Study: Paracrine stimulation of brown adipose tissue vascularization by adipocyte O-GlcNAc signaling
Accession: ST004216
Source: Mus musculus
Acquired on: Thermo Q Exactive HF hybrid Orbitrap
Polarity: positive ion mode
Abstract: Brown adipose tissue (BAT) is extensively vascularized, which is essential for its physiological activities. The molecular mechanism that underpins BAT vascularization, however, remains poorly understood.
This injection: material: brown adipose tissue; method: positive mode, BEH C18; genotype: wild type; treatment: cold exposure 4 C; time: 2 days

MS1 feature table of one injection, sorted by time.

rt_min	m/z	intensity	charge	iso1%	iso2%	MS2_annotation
0.68	102.092	6.5e6	-	-	-
0.69	204.123	2.5e8	1	10	1	C9H18NO4+
0.69	134.118	2.1e8	1	6	-
0.69	160.133	2.0e8	1	0	-	C8H18NO2+
0.69	230.096	3.1e7	1	8	5	Ergothioneine, C9H15N3O2S [M+H]+
0.69	161.137	1.7e7	1	3	-
0.69	244.093	1.4e7	1	11	5
0.69	112.051	1.3e7	-	-	-
0.69	262.129	1.3e7	1	11	-
0.69	248.113	1.1e7	-	-	-
0.69	176.128	1.1e7	-	-	-
0.69	124.059	1.0e7	-	-	-
0.69	162.076	9.8e6	1	7	-
0.69	117.074	8.2e6	1	3	-
0.69	102.128	7.3e6	-	-	-
0.69	277.212	7.0e6	-	-	-
0.70	137.046	1.5e8	1	5	-
0.70	248.149	4.2e7	1	10	1	CAR 4:0;O, C11H21NO5 [M+H]+
0.70	72.081	2.6e7	1	5	-
0.70	269.088	1.5e7	1	12	-
0.70	238.014	6.7e6	1	7	-
0.70	113.035	5.9e6	-	-	-
0.71	153.041	1.8e7	-	-	-
0.72	182.082	6.7e7	1	10	1	C9H12NO3+
0.72	104.107	1.4e7	-	-	-	C5H14NO+
0.73	218.139	2.9e7	1	11	-
0.73	165.055	1.1e7	1	10	-
0.73	136.076	9.1e6	1	8	-
0.74	153.041	2.7e7	1	5	-
0.74	262.165	9.6e6	1	13	-	CAR 5:0;O, C12H23NO5 [M+H]+
0.75	150.059	6.4e7	1	6	5	Methionine, C5H11NO2S [M+H]+
0.76	137.046	7.5e7	-	-	-
0.77	123.055	1.1e8	-	-	-
0.80	172.977	1.1e7	-	-	-
0.80	126.022	8.5e6	-	-	-	C2H7NO3S [M+H]+
0.82	123.055	6.3e7	-	-	-
0.82	137.046	2.1e7	-	-	-
0.82	118.086	2.1e7	-	-	-
0.85	172.977	1.1e7	1	4	1
0.91	98.984	2.7e8	1	0	1
